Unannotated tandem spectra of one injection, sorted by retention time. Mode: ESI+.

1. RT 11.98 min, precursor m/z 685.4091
```
88.013 10
216.916 15
226.939 15
297.260 16
411.848 11
450.994 11
515.581 10
551.255 11
603.884 10
605.357 15
619.461 10
643.275 11
683.398 13
685.411 100
```

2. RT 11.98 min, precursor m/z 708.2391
```
316.044 20
383.064 15
433.108 15
611.154 15
651.184 35
652.168 20
653.185 23
654.165 15
667.211 100
668.214 41
669.206 40
670.219 38
706.451 17
708.240 87
```

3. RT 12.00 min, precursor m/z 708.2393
```
301.011 10
315.042 10
333.057 17
383.066 17
415.097 10
435.103 11
651.183 42
653.179 17
667.215 100
668.216 43
669.210 75
670.206 16
671.194 13
708.240 57
```

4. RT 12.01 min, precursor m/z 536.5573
```
127.945 4
243.937 4
282.304 7
284.283 20
285.294 5
286.301 6
294.268 4
401.007 4
492.535 4
520.523 5
533.323 8
533.562 9
534.524 5
536.560 100
```

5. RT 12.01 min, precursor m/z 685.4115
```
175.030 8
201.096 7
226.968 7
272.340 7
354.874 7
420.850 8
461.815 8
506.502 8
543.377 9
555.014 7
619.626 7
643.269 9
683.417 8
685.414 100
```

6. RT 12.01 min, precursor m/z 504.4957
```
128.942 28
216.918 28
226.938 33
243.934 46
256.254 54
256.297 34
268.286 30
284.289 50
310.109 28
410.476 30
438.224 30
497.516 31
501.327 30
504.500 100
```

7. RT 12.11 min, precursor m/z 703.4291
```
158.959 25
226.941 21
228.949 9
275.932 10
362.910 12
430.892 34
494.554 12
498.896 9
564.781 10
566.863 19
664.523 9
701.396 15
701.624 9
703.430 100
```

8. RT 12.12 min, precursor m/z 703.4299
```
158.956 12
216.918 9
226.944 36
261.961 6
362.916 9
407.214 7
420.843 6
430.900 15
498.884 8
510.529 8
699.452 7
701.391 9
701.605 9
703.429 100
```

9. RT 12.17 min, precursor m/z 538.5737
```
226.948 12
282.304 26
283.306 7
284.280 20
285.288 10
336.919 8
460.849 8
478.513 7
479.521 7
492.531 8
520.561 8
535.307 7
536.557 100
538.572 68
```

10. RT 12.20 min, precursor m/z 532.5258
```
70.947 18
200.963 22
232.104 18
254.287 20
412.163 20
422.871 19
447.375 22
472.331 20
492.990 24
505.558 19
529.392 20
530.365 31
530.509 59
532.528 100
```

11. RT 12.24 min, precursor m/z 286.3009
```
107.958 3
129.829 3
175.057 3
184.013 3
191.810 3
207.250 3
216.906 3
223.760 3
230.790 4
245.110 4
268.288 4
284.287 10
284.327 7
286.300 100
```

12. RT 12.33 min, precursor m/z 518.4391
```
102.072 25
156.135 26
178.970 31
226.947 32
243.926 44
268.815 25
270.269 100
283.867 26
458.903 29
477.710 30
494.325 29
515.527 25
516.463 26
518.434 42
```

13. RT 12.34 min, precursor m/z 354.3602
```
156.979 6
161.009 7
226.941 14
229.064 7
238.245 7
238.896 7
251.123 6
255.879 6
256.239 6
256.874 8
284.280 7
336.138 6
336.362 6
354.361 100
```

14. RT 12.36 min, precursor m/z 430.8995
```
90.976 8
116.984 8
158.960 23
192.105 9
195.151 8
226.945 100
244.867 10
311.277 26
311.286 14
365.236 9
390.355 13
391.369 12
428.200 9
429.305 12
```

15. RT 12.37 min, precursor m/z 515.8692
```
100.119 8
158.956 11
162.952 10
226.935 12
255.288 21
284.311 11
320.866 8
362.913 14
379.912 8
500.473 8
511.543 9
512.551 100
513.346 10
513.557 24
```

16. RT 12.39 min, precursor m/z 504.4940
```
135.047 33
184.882 28
226.948 36
227.077 28
231.080 30
242.915 33
243.934 29
266.133 29
326.858 32
427.393 37
473.097 33
501.352 37
502.807 37
504.494 100
```

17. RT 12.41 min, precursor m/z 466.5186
```
99.051 3
100.070 3
144.854 3
148.831 3
198.945 4
227.941 3
242.276 4
273.860 3
324.082 3
411.315 3
428.261 4
463.189 3
464.220 3
466.517 100
```

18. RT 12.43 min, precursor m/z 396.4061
```
107.964 2
134.096 2
158.150 5
158.957 3
172.166 13
173.167 8
186.187 2
222.075 2
243.931 2
259.018 3
292.938 3
301.133 3
330.955 2
396.404 100
```

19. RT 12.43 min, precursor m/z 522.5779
```
197.225 3
216.927 3
226.244 2
244.027 3
268.292 3
270.269 4
270.307 5
282.309 4
374.826 2
430.418 3
464.499 8
520.516 5
520.559 7
522.579 100
```

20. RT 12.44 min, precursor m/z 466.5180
```
107.960 7
189.954 4
240.263 7
242.273 7
243.247 4
248.057 4
265.095 4
314.328 5
341.865 5
361.004 4
394.691 4
401.003 5
464.516 4
466.517 100
```

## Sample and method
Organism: Staphylococcus aureus
MS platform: maXis
Preparation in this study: Ethyl acetate extraction of cultures; LC-MS on a maXis qTOF instrument.
Genotype: agrC mutant (S. aureus)
Treatment: monoculture
Extract: ethyl acetate
Data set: Extractions of P. aeruginosa CF and S. aureus JE2 interactions
Repository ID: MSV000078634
